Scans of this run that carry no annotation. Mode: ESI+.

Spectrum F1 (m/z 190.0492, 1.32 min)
> 116.0569	64
> 144.0438	207
> 162.0559	690
> 163.0525	56
> 171.0664	51
> 172.0549	105
> 190.0530	999

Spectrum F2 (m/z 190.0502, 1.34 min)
> 90.0406	80
> 116.0424	72
> 134.0593	104
> 144.0406	201
> 149.0640	92
> 162.0551	999
> 163.0517	156
> 172.0355	96
> 190.0477	867

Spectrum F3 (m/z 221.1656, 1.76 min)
> 84.0796	50
> 86.0991	100
> 91.0461	71
> 113.9661	82
> 120.0189	71
> 125.0903	135
> 127.0344	78
> 133.0840	89
> 143.0644	64
> 144.9594	75
> 145.0876	46
> 148.0753	78
> 153.0599	107
> 176.0697	78
> 198.9562	60
> 204.1369	114
> 208.0134	75
> 219.0762	114
> 221.1661	999

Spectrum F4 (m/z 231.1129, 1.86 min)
> 117.0567	28
> 130.0648	48
> 143.0722	117
> 146.0572	24
> 157.0835	63
> 158.0951	999
> 159.0969	113
> 167.0780	25
> 168.0805	112
> 169.0956	26
> 172.0707	28
> 185.1060	36
> 188.0695	264
> 196.0771	25
> 214.0870	611
> 215.0915	73
> 231.1136	664

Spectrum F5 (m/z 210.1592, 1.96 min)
> 83.0655	15
> 95.0599	199
> 108.0532	25
> 109.0951	21
> 112.0852	69
> 139.0746	19
> 154.0874	15
> 167.0882	15
> 174.1312	15
> 175.0973	17
> 180.0157	15
> 184.0460	14
> 186.1124	22
> 188.0505	28
> 188.0918	21
> 189.0529	16
> 192.1465	111
> 193.1523	17
> 202.0620	16
> 204.9759	15
> 207.1427	24
> 210.1613	999

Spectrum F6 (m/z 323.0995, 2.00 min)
> 85.0635	54
> 103.0760	54
> 109.1000	48
> 129.0689	48
> 131.0848	46
> 160.0993	46
> 172.1339	52
> 184.0744	48
> 201.0125	54
> 205.0768	46
> 232.0721	52
> 271.1047	64
> 286.7828	60
> 290.1492	58
> 303.1274	66
> 304.1621	112
> 306.1663	64
> 315.0457	48
> 315.1663	50
> 317.0395	48
> 321.1458	68
> 323.1024	999

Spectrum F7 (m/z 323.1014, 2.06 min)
> 107.0896	54
> 130.0657	57
> 142.1090	64
> 153.0365	62
> 158.0997	76
> 163.1100	69
> 186.0808	64
> 197.1286	67
> 200.0440	52
> 203.9708	57
> 215.0737	54
> 219.0989	57
> 224.0229	84
> 233.0912	62
> 236.0900	104
> 239.1081	54
> 242.1736	89
> 256.0834	86
> 277.1515	64
> 287.9771	54
> 321.0941	57
> 323.1013	999

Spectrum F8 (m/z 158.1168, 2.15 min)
> 78.9928	149
> 84.0829	86
> 86.0962	257
> 97.0688	112
> 102.0956	157
> 112.9361	41
> 124.9981	71
> 133.0802	116
> 139.0592	97
> 140.1025	78
> 140.9910	82
> 143.0714	145
> 158.1185	999

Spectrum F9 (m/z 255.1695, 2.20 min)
> 76.0641	33
> 95.0579	42
> 153.1007	43
> 167.0996	34
> 169.0726	34
> 192.1026	71
> 207.1546	45
> 209.0921	39
> 209.1488	88
> 217.1294	33
> 225.1197	32
> 232.1447	43
> 233.1430	33
> 236.1195	74
> 237.0779	47
> 237.1214	73
> 237.1575	34
> 239.1004	42
> 253.1364	53
> 255.1699	999

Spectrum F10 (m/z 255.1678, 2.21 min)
> 85.0664	35
> 109.0683	37
> 120.0786	50
> 141.0901	37
> 147.0835	35
> 148.0520	37
> 148.1134	37
> 165.0516	36
> 190.2293	37
> 192.0974	52
> 197.0446	66
> 197.1114	49
> 203.0520	37
> 204.0966	40
> 205.1784	44
> 209.1642	165
> 212.0920	37
> 213.1053	35
> 222.1078	37
> 227.0910	39
> 239.0344	42
> 255.1718	999

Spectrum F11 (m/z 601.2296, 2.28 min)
> 86.0946	35
> 142.0641	36
> 144.0862	33
> 148.0739	47
> 172.0768	66
> 182.0623	73
> 200.0706	292
> 201.0769	36
> 213.1003	33
> 217.0973	194
> 241.0964	104
> 259.1064	417
> 260.1147	63
> 261.1118	40
> 283.1124	67
> 298.1317	32
> 301.1184	999
> 302.1216	112
> 304.1655	32
> 305.1466	55
> 470.5532	30
> 587.9730	33

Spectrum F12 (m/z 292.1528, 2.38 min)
> 88.0466	350
> 110.0665	402
> 119.0500	361
> 131.1266	649
> 134.0625	474
> 134.0940	350
> 144.0808	402
> 147.1200	422
> 161.0596	608
> 161.1079	443
> 169.0845	350
> 177.0685	525
> 179.1006	392
> 183.0963	350
> 228.1119	350
> 235.0775	402
> 237.0880	433
> 244.1442	350
> 273.1183	433
> 275.1411	433
> 276.0913	402
> 292.1522	999

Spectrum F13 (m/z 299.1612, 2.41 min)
> 86.0961	50
> 116.0715	63
> 121.0837	39
> 147.1257	67
> 158.0824	41
> 159.0916	67
> 173.1030	96
> 193.1384	51
> 197.0934	40
> 208.1099	39
> 254.1174	37
> 263.0707	51
> 279.1545	45
> 282.1224	45
> 290.1550	49
> 293.0767	39
> 294.0847	77
> 295.0984	86
> 297.1272	55
> 297.1664	44
> 297.1911	39
> 299.1614	999

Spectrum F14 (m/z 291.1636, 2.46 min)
> 84.0830	122
> 98.0596	224
> 114.1022	177
> 131.0481	106
> 131.1275	212
> 157.1096	170
> 163.0603	108
> 165.0690	184
> 166.0719	90
> 166.0922	141
> 168.0584	115
> 180.0915	113
> 186.0186	87
> 189.0917	92
> 207.0820	130
> 226.0844	90
> 234.0632	115
> 248.1356	101
> 262.1400	146
> 278.0589	261
> 278.0982	108
> 291.1643	999

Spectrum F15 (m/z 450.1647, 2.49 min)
> 86.0953	92
> 108.0419	84
> 136.0751	71
> 170.0589	90
> 192.1043	73
> 198.0558	79
> 199.0663	83
> 217.0744	77
> 261.0966	67
> 272.0676	64
> 289.1004	120
> 290.0863	103
> 307.1078	221
> 324.1321	107
> 348.1393	72
> 366.1467	297
> 408.1565	999
> 409.1608	74
> 410.1599	66
> 432.1592	73
> 448.2179	108
> 450.1624	84

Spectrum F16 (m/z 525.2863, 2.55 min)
> 84.0805	55
> 120.0819	112
> 134.0936	74
> 137.0642	72
> 175.0703	67
> 177.1094	74
> 187.0898	66
> 188.0498	83
> 192.0738	57
> 195.0856	58
> 207.0880	65
> 222.1019	56
> 226.1028	57
> 234.1175	59
> 235.1048	68
> 257.0935	68
> 267.0930	63
> 522.2042	72
> 523.1998	83
> 523.2484	62
> 523.2822	65
> 525.2899	999

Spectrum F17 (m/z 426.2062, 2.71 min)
> 86.0986	44
> 89.0591	55
> 110.0671	36
> 120.0797	36
> 124.0751	36
> 133.0873	50
> 135.1052	43
> 138.0909	29
> 151.0963	33
> 166.0827	59
> 180.1019	999
> 181.1063	107
> 214.0766	39
> 223.1425	31
> 274.1046	32
> 289.1258	35
> 298.1193	45
> 303.1790	39
> 305.1880	126
> 387.1062	30
> 424.1881	54
> 424.2608	83

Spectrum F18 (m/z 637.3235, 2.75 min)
> 164.0695	43
> 196.0989	44
> 197.1075	38
> 209.1060	51
> 210.1154	48
> 211.1234	119
> 225.1397	59
> 239.1539	41
> 269.1293	153
> 270.1346	83
> 271.1452	124
> 283.1440	59
> 284.1509	88
> 285.1576	142
> 299.1750	37
> 329.1503	45
> 343.1655	783
> 344.1728	999
> 345.1762	175
> 469.2573	57
> 512.2430	58
> 637.3241	772

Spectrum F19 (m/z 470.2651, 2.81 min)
> 83.0837	41
> 84.0620	26
> 93.0439	42
> 95.0592	25
> 109.1016	41
> 110.0703	329
> 156.0771	107
> 166.0873	40
> 180.1019	52
> 194.0824	31
> 197.1106	49
> 198.1111	32
> 284.1497	30
> 285.1601	39
> 344.1732	30
> 345.1820	157
> 346.1852	35
> 347.1945	26
> 422.3056	46
> 423.2939	27
> 468.3072	999
> 470.2656	432

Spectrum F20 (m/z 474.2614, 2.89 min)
> 86.0977	43
> 91.0550	33
> 120.0800	48
> 122.0592	29
> 126.0926	88
> 138.0900	51
> 141.0652	29
> 166.0845	38
> 168.0993	59
> 176.1091	34
> 180.1015	999
> 181.1001	110
> 229.1032	29
> 288.1471	36
> 303.1706	30
> 305.1852	147
> 329.1504	34
> 347.1611	51
> 363.2289	34
> 471.2314	33
> 472.2004	44
> 472.2484	73

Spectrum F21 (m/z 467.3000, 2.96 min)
> 105.0707	352
> 144.0865	172
> 150.0888	146
> 161.1298	143
> 185.1398	152
> 186.0998	169
> 198.0988	152
> 206.0876	143
> 211.1248	200
> 214.1086	232
> 227.1169	343
> 231.0893	160
> 271.2020	143
> 287.1407	212
> 293.0890	140
> 339.1660	189
> 345.1479	999
> 402.2753	140
> 413.2632	192
> 418.2112	212
> 447.2161	249
> 464.2513	169

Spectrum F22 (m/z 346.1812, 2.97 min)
> 101.0605	68
> 107.0835	36
> 114.0906	39
> 115.0550	48
> 122.1049	33
> 131.0842	60
> 134.0939	35
> 152.0709	32
> 154.0657	51
> 156.0846	43
> 166.1366	38
> 167.0748	37
> 168.0836	68
> 229.0970	36
> 230.1178	42
> 244.1055	100
> 246.1294	924
> 247.1356	134
> 326.6602	44
> 328.1694	33
> 329.1764	39
> 346.1810	999

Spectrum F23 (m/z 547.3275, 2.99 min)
> 116.0664	170
> 126.0878	276
> 136.0752	198
> 150.0574	201
> 175.1184	170
> 180.1014	207
> 181.0906	170
> 198.1128	163
> 211.1252	207
> 224.1295	280
> 225.1349	421
> 232.1055	189
> 237.1408	151
> 239.1491	151
> 283.1433	154
> 297.1624	339
> 298.1694	390
> 299.1640	201
> 420.2247	201
> 422.2472	239
> 545.3164	776
> 547.3317	999

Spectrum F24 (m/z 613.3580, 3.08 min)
> 120.0796	39
> 121.0867	32
> 124.0772	54
> 134.0939	46
> 138.0900	63
> 164.0704	48
> 180.1019	999
> 181.1065	108
> 183.0950	35
> 192.1022	51
> 211.1182	53
> 294.0551	38
> 303.1695	81
> 305.1845	211
> 306.1246	34
> 306.1900	59
> 395.1534	37
> 440.2319	37
> 460.2118	32
> 469.2559	40
> 474.1538	46
> 610.3143	54

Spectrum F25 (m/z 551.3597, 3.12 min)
> 83.0844	86
> 126.0900	112
> 166.0845	125
> 178.0891	97
> 180.1011	87
> 198.1133	118
> 212.1278	82
> 225.1392	171
> 226.1395	111
> 227.1537	91
> 239.1551	94
> 241.1697	203
> 272.1540	85
> 283.1856	82
> 299.1756	322
> 300.1832	659
> 301.1920	919
> 302.1908	213
> 426.2763	443
> 427.2761	159
> 549.3486	383
> 551.3585	999

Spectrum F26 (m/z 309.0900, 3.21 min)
> 141.0620	87
> 146.1023	74
> 165.0700	105
> 167.0621	74
> 204.0845	74
> 205.0762	387
> 206.0820	89
> 218.0833	84
> 224.0322	116
> 227.0504	118
> 229.0481	152
> 239.0344	118
> 240.0520	105
> 241.0474	118
> 246.1558	103
> 251.0370	92
> 259.1454	89
> 274.1265	137
> 281.0729	670
> 282.0797	92
> 283.0697	187
> 309.0927	999

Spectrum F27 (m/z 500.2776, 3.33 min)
> 85.0657	125
> 159.1153	89
> 160.0833	115
> 175.1061	77
> 180.0999	90
> 212.0928	90
> 213.1049	123
> 213.1368	129
> 227.1198	106
> 229.1655	75
> 267.1277	108
> 273.1243	96
> 286.1375	79
> 287.1400	77
> 345.1449	87
> 345.1618	94
> 346.1611	96
> 373.1718	73
> 375.1920	100
> 498.2629	79
> 498.3178	81
> 500.2747	999

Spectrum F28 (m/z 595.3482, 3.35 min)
> 135.0794	207
> 141.1044	203
> 166.0829	323
> 180.1023	807
> 211.1266	180
> 212.1301	154
> 213.0582	143
> 285.1541	319
> 299.1767	146
> 303.1718	417
> 305.1885	511
> 315.1717	184
> 343.1631	207
> 345.1803	853
> 346.1793	680
> 422.2456	470
> 470.2630	229
> 471.2628	184
> 570.2745	165
> 593.2805	199
> 593.3379	203
> 595.3507	999

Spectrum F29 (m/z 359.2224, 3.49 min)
> 82.9793	119
> 105.0702	140
> 109.0981	148
> 117.0689	107
> 124.0750	127
> 149.1317	99
> 159.1057	99
> 188.1558	95
> 197.1413	123
> 211.0941	99
> 214.0671	86
> 223.0701	103
> 227.1416	86
> 228.0974	86
> 241.2534	111
> 268.0963	90
> 272.1015	169
> 315.1332	160
> 339.3364	132
> 344.1056	86
> 357.1539	86
> 359.2199	999

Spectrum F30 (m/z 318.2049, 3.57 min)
> 110.9964	211
> 116.0551	220
> 120.9364	202
> 123.0428	999
> 131.0534	486
> 136.0363	202
> 144.0544	220
> 149.0600	293
> 149.0985	211
> 159.0410	211
> 163.0768	229
> 168.0978	495
> 174.0875	321
> 179.0067	202
> 187.1112	211
> 189.1131	266
> 197.0529	330
> 201.0863	266
> 203.1042	449
> 245.1182	376
> 255.2139	220
> 272.1310	247

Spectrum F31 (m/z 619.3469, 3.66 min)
> 95.0473	46
> 148.0737	316
> 149.0504	42
> 149.1360	42
> 180.1011	300
> 202.0835	686
> 202.1216	42
> 203.0880	50
> 210.1446	45
> 242.0689	46
> 280.0815	43
> 292.9276	43
> 315.1721	963
> 316.1710	267
> 327.1372	79
> 327.1678	290
> 345.1970	45
> 367.1554	52
> 454.2184	43
> 496.3187	46
> 617.3218	51
> 619.3500	999

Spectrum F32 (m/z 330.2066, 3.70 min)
> 81.0725	91
> 86.0970	74
> 87.0292	68
> 112.0768	147
> 123.0425	286
> 124.0773	139
> 137.0345	77
> 138.0901	85
> 147.0816	82
> 151.0985	94
> 160.0514	100
> 163.0331	77
> 163.1464	91
> 169.0993	82
> 175.0277	74
> 186.2255	262
> 188.1696	77
> 280.1755	85
> 293.2111	147
> 293.2309	141
> 328.3173	999
> 330.2093	973

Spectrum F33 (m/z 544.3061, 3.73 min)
> 102.0896	43
> 137.0390	44
> 162.1122	999
> 163.1190	73
> 190.0835	39
> 213.0596	37
> 228.1270	37
> 231.1876	50
> 240.1125	38
> 254.1942	44
> 271.1298	50
> 275.1655	55
> 280.1552	37
> 334.2819	39
> 341.1900	60
> 351.0637	39
> 383.2023	57
> 412.3110	36
> 456.3248	43
> 485.2256	139
> 487.2465	52
> 541.3364	39

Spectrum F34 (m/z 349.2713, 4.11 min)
> 83.0875	41
> 107.0484	39
> 108.0499	28
> 123.0423	84
> 124.0467	84
> 133.0694	31
> 150.0249	34
> 150.0625	83
> 152.1190	38
> 157.1015	34
> 175.0649	45
> 175.1027	48
> 220.0560	38
> 237.0972	29
> 253.0659	29
> 256.1292	34
> 315.2346	31
> 338.1508	47
> 340.7733	50
> 342.1283	31
> 347.2418	306
> 349.2724	999

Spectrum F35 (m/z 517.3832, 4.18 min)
> 85.0583	67
> 117.0679	103
> 119.0799	59
> 121.0671	70
> 128.0616	59
> 133.0479	61
> 161.1371	126
> 171.1014	65
> 175.1441	77
> 177.1258	59
> 190.1064	59
> 199.1535	106
> 202.0584	59
> 221.1135	63
> 259.1087	72
> 262.0190	65
> 269.2527	63
> 475.1225	65
> 514.3463	144
> 515.3260	79
> 515.3764	301
> 517.3898	999

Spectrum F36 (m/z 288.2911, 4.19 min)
> 83.0847	36
> 95.0854	109
> 123.1206	39
> 220.1945	44
> 221.1576	55
> 232.1020	48
> 236.0891	46
> 237.1592	45
> 240.2683	115
> 251.1673	41
> 252.2666	153
> 253.2732	80
> 259.1343	41
> 267.1594	91
> 268.1507	46
> 268.1732	76
> 269.0357	39
> 269.1871	59
> 270.2777	903
> 271.2798	94
> 281.1169	45
> 288.2898	999

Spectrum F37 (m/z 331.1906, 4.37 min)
> 115.0551	72
> 134.1012	60
> 165.1239	67
> 191.1718	55
> 197.0995	80
> 203.1444	62
> 215.1061	186
> 242.1440	54
> 243.1447	114
> 245.1496	72
> 249.1715	59
> 261.1140	77
> 267.1758	302
> 271.1325	54
> 285.1857	999
> 286.1922	89
> 289.1371	104
> 303.1947	205
> 309.1161	75
> 313.1788	82
> 313.2209	60
> 331.1931	768

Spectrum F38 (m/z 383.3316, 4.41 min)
> 84.0797	198
> 102.0936	132
> 107.0841	245
> 109.1016	434
> 118.9311	132
> 119.0868	127
> 124.1140	127
> 127.1130	137
> 145.0999	245
> 147.1006	132
> 159.1147	137
> 165.0890	155
> 181.1618	141
> 200.0721	141
> 213.1725	146
> 234.0960	132
> 253.1654	141
> 275.2314	160
> 289.2667	141
> 363.3081	207
> 381.2649	297
> 383.3322	999

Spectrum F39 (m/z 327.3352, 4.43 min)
> 86.0973	59
> 179.0651	11
> 209.1045	12
> 234.1079	13
> 235.1620	11
> 252.1025	12
> 257.1422	13
> 292.7449	14
> 293.2846	12
> 296.7029	15
> 299.1249	13
> 299.1630	16
> 299.2717	17
> 307.2502	13
> 308.2978	31
> 310.3107	36
> 312.2918	17
> 317.0464	12
> 318.7468	13
> 325.1897	11
> 325.2788	29
> 327.3361	999

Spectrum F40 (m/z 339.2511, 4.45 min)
> 84.0815	112
> 85.0663	126
> 179.1060	130
> 186.1359	105
> 196.0993	123
> 220.1295	65
> 308.9431	58
> 319.2370	69
> 337.1019	173
> 337.3023	97
> 339.2556	999

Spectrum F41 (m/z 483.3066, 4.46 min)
> 83.0496	510
> 88.0420	725
> 95.0839	607
> 99.0736	803
> 115.0547	470
> 117.0694	999
> 120.0884	607
> 123.0821	568
> 132.0606	568
> 141.0521	627
> 151.0756	764
> 177.0901	940
> 205.1236	510
> 223.1633	627
> 268.1255	607
> 311.1254	549
> 355.1920	607
> 417.3107	529
> 444.3237	549
> 445.2323	490
> 480.2734	568
> 480.3725	549

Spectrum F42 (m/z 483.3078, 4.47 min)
> 83.0461	135
> 95.0837	109
> 109.1035	122
> 110.0569	104
> 119.0820	104
> 147.1155	104
> 155.0855	100
> 157.0984	109
> 165.0649	122
> 185.0591	135
> 229.1917	130
> 239.1780	135
> 265.2222	104
> 298.1575	143
> 312.1414	104
> 355.2125	122
> 409.3109	200
> 410.2222	117
> 462.1107	109
> 462.3071	161
> 474.3300	109
> 483.3080	999

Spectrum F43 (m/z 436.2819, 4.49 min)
> 95.0839	118
> 109.1006	38
> 115.0529	46
> 133.1015	45
> 145.1031	75
> 173.0195	69
> 255.2086	40
> 264.2671	401
> 265.2712	46
> 273.2218	57
> 282.2794	222
> 283.2813	48
> 328.2825	40
> 362.2473	45
> 370.2912	42
> 383.3353	192
> 384.3325	108
> 401.3380	96
> 417.3390	36
> 418.2671	147
> 419.2716	53
> 436.2838	999

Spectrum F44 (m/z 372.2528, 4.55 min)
> 79.0526	93
> 91.0653	109
> 95.0623	70
> 103.0554	98
> 105.0341	76
> 123.0432	794
> 131.0475	160
> 135.1209	70
> 142.1239	107
> 145.1012	95
> 161.1306	81
> 173.0583	73
> 175.0782	81
> 177.1336	70
> 178.0935	73
> 197.0928	70
> 232.1516	81
> 242.1605	87
> 251.2630	73
> 281.1517	90
> 330.7561	87
> 372.2494	999

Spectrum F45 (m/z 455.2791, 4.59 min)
> 79.0297	102
> 83.0849	154
> 84.0847	105
> 86.0992	112
> 97.0978	137
> 98.9843	698
> 142.9706	105
> 155.0090	999
> 169.0410	123
> 173.0197	291
> 207.2079	133
> 218.1180	102
> 229.0463	361
> 230.0495	158
> 236.1432	126
> 237.1293	133
> 276.1087	102
> 298.1515	98
> 313.2789	305
> 381.2421	116
> 453.2995	123
> 455.2807	137

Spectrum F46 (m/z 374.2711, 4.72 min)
> 79.0515	114
> 81.0703	59
> 99.1175	78
> 108.0520	64
> 109.0655	64
> 116.0097	82
> 123.0148	80
> 123.0445	728
> 124.0440	112
> 145.0994	62
> 150.0620	66
> 163.0742	59
> 167.0844	62
> 167.1106	68
> 203.1048	71
> 241.1187	78
> 257.1044	71
> 301.1893	91
> 323.2480	59
> 355.2977	59
> 372.2555	233
> 374.2704	999

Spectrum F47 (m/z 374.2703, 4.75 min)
> 81.0350	71
> 81.0678	105
> 91.0567	82
> 103.0516	76
> 105.0321	76
> 107.0512	71
> 123.0451	525
> 124.0503	64
> 126.0153	56
> 129.0684	110
> 149.0896	105
> 149.1338	56
> 160.0690	61
> 170.0657	64
> 193.0575	76
> 203.0217	92
> 215.1127	94
> 223.0724	56
> 273.1954	105
> 301.1816	237
> 356.3210	59
> 374.2738	999

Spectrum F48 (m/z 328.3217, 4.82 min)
> 81.0694	40
> 83.0864	22
> 95.0840	25
> 108.0947	25
> 115.0749	22
> 123.1178	37
> 149.1295	35
> 151.0686	28
> 170.0543	22
> 209.1014	25
> 251.2313	22
> 262.2243	21
> 275.2812	33
> 280.3023	27
> 285.2813	42
> 292.3012	152
> 296.1180	33
> 303.2957	27
> 310.3114	999
> 311.3132	184
> 326.0188	24
> 328.3226	862

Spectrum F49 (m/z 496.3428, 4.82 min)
> 86.0950	131
> 94.0674	35
> 104.1058	289
> 105.1071	52
> 124.9976	110
> 135.1168	26
> 137.0590	32
> 165.0900	61
> 177.1027	30
> 179.1067	42
> 181.0311	33
> 184.0740	723
> 185.0710	45
> 332.8174	31
> 419.2863	34
> 440.3362	56
> 454.2484	30
> 461.3270	34
> 478.3096	35
> 478.3428	39
> 493.3634	32
> 496.3416	999

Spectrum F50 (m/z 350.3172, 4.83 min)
> 95.0593	580
> 112.0852	280
> 113.0788	44
> 151.0886	57
> 173.1272	64
> 193.0991	88
> 243.1349	91
> 256.0508	78
> 329.0841	61
> 332.3069	51
> 333.3087	105
> 350.3184	999

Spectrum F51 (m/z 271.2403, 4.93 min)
> 79.0529	72
> 85.1021	67
> 95.0852	59
> 97.0627	61
> 101.0542	67
> 105.0668	59
> 105.0822	96
> 108.9453	59
> 113.1003	64
> 119.0832	142
> 121.1007	139
> 133.0994	80
> 143.0849	118
> 145.1044	104
> 147.1143	80
> 150.1382	72
> 159.1161	67
> 163.1360	64
> 177.1682	67
> 215.1777	61
> 221.0906	75
> 271.2383	999

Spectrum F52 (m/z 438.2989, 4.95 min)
> 84.0806	12
> 98.9845	16
> 111.1166	11
> 142.0251	29
> 155.0123	39
> 165.0893	16
> 198.0524	28
> 205.1174	9
> 221.2253	13
> 266.2849	460
> 267.2905	88
> 284.2960	238
> 285.2989	27
> 297.2805	20
> 358.3226	10
> 364.2615	75
> 385.3213	10
> 395.2546	17
> 420.2893	163
> 421.2887	52
> 438.2998	999

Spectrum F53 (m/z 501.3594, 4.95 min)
> 79.0513	39
> 99.0542	56
> 118.0795	56
> 125.1328	53
> 136.1194	61
> 149.1275	40
> 180.0748	39
> 195.1365	40
> 204.1039	56
> 225.1084	60
> 264.1308	54
> 264.1719	47
> 297.1297	40
> 342.0867	46
> 409.7488	61
> 445.3360	53
> 449.2552	42
> 452.3748	47
> 478.1850	39
> 499.3777	638
> 499.4216	96
> 501.3570	999

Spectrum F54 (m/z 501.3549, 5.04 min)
> 121.1017	42
> 149.1297	40
> 164.0795	52
> 165.0736	60
> 168.1013	67
> 169.0815	60
> 225.0514	56
> 236.0707	58
> 261.1436	45
> 262.1450	42
> 283.1104	49
> 336.1987	56
> 359.2428	47
> 407.1651	42
> 411.2458	51
> 451.2031	43
> 481.2893	43
> 483.2801	54
> 492.8306	54
> 499.3076	116
> 499.3769	532
> 501.3570	999

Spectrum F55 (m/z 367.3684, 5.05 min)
> 79.0538	48
> 80.9470	38
> 83.0878	39
> 86.0948	478
> 87.0999	27
> 92.0573	29
> 99.1153	27
> 103.1193	60
> 107.0919	25
> 155.0126	35
> 173.0248	25
> 225.1964	28
> 247.2408	30
> 260.0759	30
> 265.2552	25
> 306.7201	30
> 350.3440	159
> 351.3302	27
> 365.1413	62
> 365.2766	34
> 365.8389	26
> 367.3694	999

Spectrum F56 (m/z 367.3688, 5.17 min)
> 83.0881	58
> 85.9552	30
> 86.0953	344
> 87.0998	24
> 97.0998	24
> 105.0777	27
> 109.1005	24
> 121.1027	20
> 135.1216	25
> 149.0588	24
> 192.0683	34
> 203.1788	33
> 207.0921	20
> 223.0923	20
> 290.0617	21
> 295.2696	20
> 311.2731	35
> 350.3476	51
> 351.2135	27
> 365.2765	58
> 365.3089	42
> 367.3696	999

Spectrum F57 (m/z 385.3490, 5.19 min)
> 135.1179	148
> 145.1037	101
> 147.1138	107
> 159.1169	140
> 175.1448	83
> 189.1666	89
> 201.1585	164
> 203.1788	71
> 215.1802	115
> 218.1945	85
> 229.1947	95
> 249.2194	95
> 257.2254	489
> 258.2293	109
> 272.2488	99
> 313.2033	79
> 327.3070	101
> 365.3241	73
> 367.2751	95
> 367.3498	79
> 368.3312	77
> 385.3444	999

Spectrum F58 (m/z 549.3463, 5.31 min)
> 105.0539	25
> 107.0836	30
> 117.0656	25
> 123.1134	26
> 128.0403	30
> 131.0649	27
> 170.0950	25
> 180.0984	170
> 191.1539	36
> 202.1194	25
> 212.1094	31
> 213.9823	25
> 229.1652	58
> 242.1490	36
> 245.9373	25
> 257.0204	26
> 257.1664	999
> 258.1708	210
> 259.1671	32
> 267.2611	26
> 305.1869	34
> 426.2772	28

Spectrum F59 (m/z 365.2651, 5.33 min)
> 105.0765	44
> 107.0892	63
> 109.0998	39
> 112.1304	67
> 131.0898	70
> 148.1239	51
> 155.0102	44
> 163.1456	55
> 175.1375	39
> 177.1540	41
> 201.1726	53
> 203.1810	60
> 204.0538	42
> 213.1685	41
> 215.1806	90
> 219.0956	48
> 235.1677	42
> 243.2105	42
> 255.2158	81
> 363.1907	42
> 363.3384	48
> 365.2675	999

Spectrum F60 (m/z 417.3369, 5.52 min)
> 83.0840	36
> 97.0980	34
> 123.1167	27
> 137.0595	645
> 138.0628	46
> 151.0735	25
> 163.0751	57
> 165.0922	96
> 177.0913	133
> 179.1091	24
> 189.0910	59
> 191.1051	45
> 203.1084	62
> 207.1017	286
> 208.1057	48
> 217.1238	59
> 235.1364	35
> 249.2619	35
> 293.2908	26
> 399.3246	58
> 400.3245	29
> 417.3377	999

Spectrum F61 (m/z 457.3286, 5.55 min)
> 105.0675	117
> 108.0863	136
> 110.1021	94
> 119.0737	102
> 135.0777	117
> 147.1154	87
> 156.0883	106
> 159.1245	106
> 165.1297	87
> 190.0079	106
> 193.0793	87
> 205.0971	87
> 215.1755	113
> 237.1733	94
> 241.2044	87
> 271.2091	94
> 315.1319	94
> 396.2786	113
> 441.3570	124
> 455.3080	207
> 455.3502	140
> 457.3278	999

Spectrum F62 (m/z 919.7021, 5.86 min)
> 183.9585	33
> 185.9465	32
> 212.9160	25
> 227.9293	45
> 229.9214	28
> 232.9167	30
> 243.9393	72
> 245.9341	82
> 246.9212	34
> 247.9314	83
> 250.9152	55
> 321.2812	36
> 321.9326	57
> 431.3538	46
> 432.3680	28
> 470.3397	51
> 471.3463	999
> 472.3477	325
> 473.3499	47
> 565.9606	44
> 677.9823	74
> 789.9858	96

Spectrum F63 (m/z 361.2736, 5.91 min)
> 97.0978	24
> 110.0713	33
> 151.1005	36
> 153.0124	17
> 165.1626	31
> 171.0268	23
> 179.1764	19
> 240.2629	20
> 242.0943	23
> 250.9898	17
> 253.2199	24
> 267.2887	16
> 313.1853	19
> 321.2310	22
> 339.6728	24
> 340.2654	38
> 341.3236	64
> 342.0842	19
> 345.2797	27
> 359.2926	29
> 359.3278	19
> 361.2701	999

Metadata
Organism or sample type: Homo sapiens
Instrument: maXis
Method: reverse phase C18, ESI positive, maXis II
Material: feces
Clinical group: liver cirrhosis
Extract: methanol-water (1:1)
Study: twin study
Tags: fecal, NAFLD, twins
